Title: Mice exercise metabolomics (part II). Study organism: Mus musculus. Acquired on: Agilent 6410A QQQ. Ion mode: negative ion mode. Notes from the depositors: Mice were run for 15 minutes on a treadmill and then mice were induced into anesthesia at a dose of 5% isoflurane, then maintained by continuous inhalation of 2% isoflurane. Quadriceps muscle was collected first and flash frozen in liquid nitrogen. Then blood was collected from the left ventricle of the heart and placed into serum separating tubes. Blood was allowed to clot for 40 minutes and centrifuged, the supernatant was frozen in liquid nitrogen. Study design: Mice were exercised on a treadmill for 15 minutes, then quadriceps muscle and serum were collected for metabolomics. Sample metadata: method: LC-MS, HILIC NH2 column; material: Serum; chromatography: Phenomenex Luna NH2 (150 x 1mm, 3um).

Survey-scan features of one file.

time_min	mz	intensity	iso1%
28.32	247.064	2.8e3	19
28.38	284.274	1.9e3	-
28.42	176.989	1.8e3	-
28.42	192.912	1.7e3	-
28.43	247.063	2.7e3	-
28.43	275.123	1.6e3	-
28.47	249.029	1.9e3	-
28.53	307.200	1.6e3	-
28.55	473.284	1.7e3	-
28.57	176.990	1.9e3	-
28.62	249.032	1.9e3	-
28.65	210.924	2.3e3	-
28.70	199.176	2.2e3	-
28.73	284.276	2.1e3	-
28.78	209.076	2.1e3	-
28.88	275.117	2.1e3	-
28.90	143.115	2.9e3	-
28.92	208.079	5.0e3	-
28.92	138.949	1.8e3	-
28.93	199.178	2.0e3	-
28.95	177.050	2.8e3	-
28.98	176.053	6.2e3	-
29.03	247.065	3.0e3	-
29.03	174.066	1.7e3	-
29.05	341.124	1.8e3	-
29.08	156.960	2.2e3	-
29.15	293.187	2.7e3	-
29.17	284.273	1.7e3	-
29.18	174.067	2.0e3	-
29.18	209.078	1.9e3	-
29.20	177.047	2.6e3	-
29.23	141.024	2.3e3	-
29.23	253.225	2.2e3	-
29.28	193.063	3.9e3	13
29.30	177.051	2.6e3	-
29.32	265.156	5.1e3	-
29.33	241.118	1.6e3	-
29.35	194.943	3.3e3	-
29.35	293.186	2.7e3	-
29.37	227.209	4.1e3	-
29.37	249.029	2.1e3	-
29.38	333.168	1.8e3	-
29.52	208.076	3.7e3	-
29.53	155.952	2.1e3	-
29.62	199.176	1.8e3	-
29.63	129.099	2.1e3	-
29.65	177.049	2.3e3	-
29.67	473.284	1.7e3	-
29.68	194.943	3.2e3	-
29.68	253.028	2.0e3	-
29.70	247.066	3.4e3	-
29.75	269.256	1.9e3	-
29.77	256.244	3.2e3	-
29.77	210.925	2.0e3	-
29.85	269.253	2.1e3	-
29.85	253.031	2.0e3	-
29.85	347.180	1.9e3	-
29.93	134.981	1.6e3	-
29.95	293.184	2.4e3	22
29.95	275.122	2.0e3	-
30.00	473.284	1.7e3	-
30.03	285.054	2.8e3	-
30.03	247.068	2.7e3	-
30.08	293.188	2.5e3	-
30.08	249.030	2.1e3	-
30.08	210.924	1.9e3	-
30.10	194.945	3.5e3	-
30.10	253.031	1.9e3	-
30.12	156.960	2.1e3	-
30.13	233.057	4.1e3	-
30.17	247.068	3.2e3	-
30.18	253.224	2.4e3	-
30.20	373.195	1.7e3	-
30.23	177.052	2.6e3	-
30.27	155.080	1.7e3	-
30.27	473.278	1.6e3	-
30.35	275.120	1.6e3	-
30.45	232.931	4.0e3	-
30.52	247.065	3.0e3	-
30.52	293.182	2.2e3	-
30.57	247.066	3.3e3	-
30.58	271.109	1.7e3	-
30.62	253.029	1.7e3	-
30.63	177.049	2.9e3	-
30.72	473.281	1.6e3	-
30.78	116.969	3.9e3	-
30.78	209.077	1.9e3	-
30.85	293.185	2.3e3	-
30.87	285.109	5.8e3	-
30.88	407.204	1.8e3	-
30.90	284.275	2.1e3	-
30.95	248.981	6.7e3	-
30.97	186.981	1.9e3	-
31.02	256.243	3.2e3	-
31.02	271.104	1.7e3	-
31.02	275.115	1.7e3	-
31.02	449.238	1.6e3	-
31.03	333.165	1.9e3	-
31.07	156.961	2.0e3	-
31.08	347.179	1.7e3	-
31.10	391.205	1.8e3	-
31.12	155.077	1.8e3	-
31.13	389.199	1.7e3	-
31.15	208.076	4.3e3	-
31.18	98.958	1.9e3	-
31.23	317.167	1.7e3	-
31.28	271.102	1.9e3	-
31.32	345.166	1.7e3	-
31.33	293.185	2.2e3	-
31.37	141.023	2.5e3	-
31.37	373.194	1.8e3	-
31.37	129.063	1.8e3	-
31.42	285.053	2.7e3	24
31.45	122.974	2.1e3	-
31.45	155.954	1.7e3	-
31.47	347.183	1.6e3	-
31.48	157.131	6.0e3	-
31.48	473.286	1.7e3	-
31.53	271.103	1.7e3	-
31.55	329.166	1.7e3	-
31.58	156.958	2.2e3	-
31.60	241.118	1.6e3	-
31.62	373.197	1.6e3	-
31.63	194.944	3.1e3	-
31.65	256.245	3.4e3	-
31.70	215.103	1.6e3	-
31.72	389.192	1.7e3	-
31.73	174.963	2.3e3	-
31.73	449.242	1.6e3	-
31.77	209.077	2.0e3	-
31.77	347.178	1.8e3	-
31.77	132.943	1.7e3	-
31.78	241.116	1.9e3	-
31.80	155.080	1.8e3	-
31.82	157.131	5.3e3	-
31.87	210.923	2.0e3	-
31.92	143.115	3.9e3	-
31.92	194.947	2.9e3	-
31.92	275.117	1.7e3	-
31.93	255.034	1.6e3	-
31.97	391.203	1.6e3	-
31.98	194.944	3.0e3	-
32.07	271.098	2.1e3	-
32.07	391.210	1.7e3	-
32.08	141.023	2.8e3	-
32.08	317.165	1.7e3	-
32.10	155.077	1.9e3	-
32.13	187.105	1.6e3	-
32.20	259.126	1.7e3	-
32.23	269.253	2.1e3	-
32.23	129.062	1.9e3	-
32.35	285.108	5.7e3	-
32.35	333.163	1.9e3	-
32.35	269.250	1.6e3	-
32.37	247.066	3.3e3	-
32.37	389.191	1.8e3	-
32.42	173.964	2.4e3	-
32.43	271.105	1.7e3	-
32.45	193.062	4.3e3	-
32.45	241.224	3.0e3	-
32.52	391.203	1.9e3	-
32.55	171.146	4.8e3	-
32.55	134.980	1.7e3	-
32.58	345.166	1.7e3	-
32.60	215.098	1.7e3	-
32.67	138.949	1.9e3	-
32.67	407.202	1.7e3	-
32.67	253.027	1.7e3	-
32.73	176.991	1.9e3	-
32.75	241.223	3.0e3	-
32.75	347.180	1.6e3	-
32.77	373.194	1.8e3	-
32.88	271.106	1.8e3	-
32.95	391.209	1.6e3	-
32.97	122.974	2.0e3	-
32.97	177.051	2.0e3	-
32.97	275.122	1.7e3	-
33.00	209.076	2.1e3	-
33.07	241.121	1.8e3	-
33.07	271.106	1.7e3	-
33.10	215.101	1.7e3	-
33.12	241.224	3.1e3	-
33.12	255.034	1.7e3	-
33.12	253.027	1.7e3	-
33.13	129.061	1.8e3	-
33.15	176.989	2.2e3	-
33.17	136.944	3.4e3	-
33.22	177.047	2.5e3	-
33.25	285.108	6.1e3	-
33.32	271.107	2.0e3	-
33.33	248.983	6.8e3	-
33.33	389.196	1.8e3	-
33.33	209.074	1.7e3	-
33.35	174.962	1.9e3	-
33.40	317.168	1.6e3	-
33.42	194.948	2.6e3	-
33.43	285.108	6.2e3	-
33.43	333.167	2.1e3	-
33.47	284.274	1.9e3	-
33.48	285.052	2.2e3	-
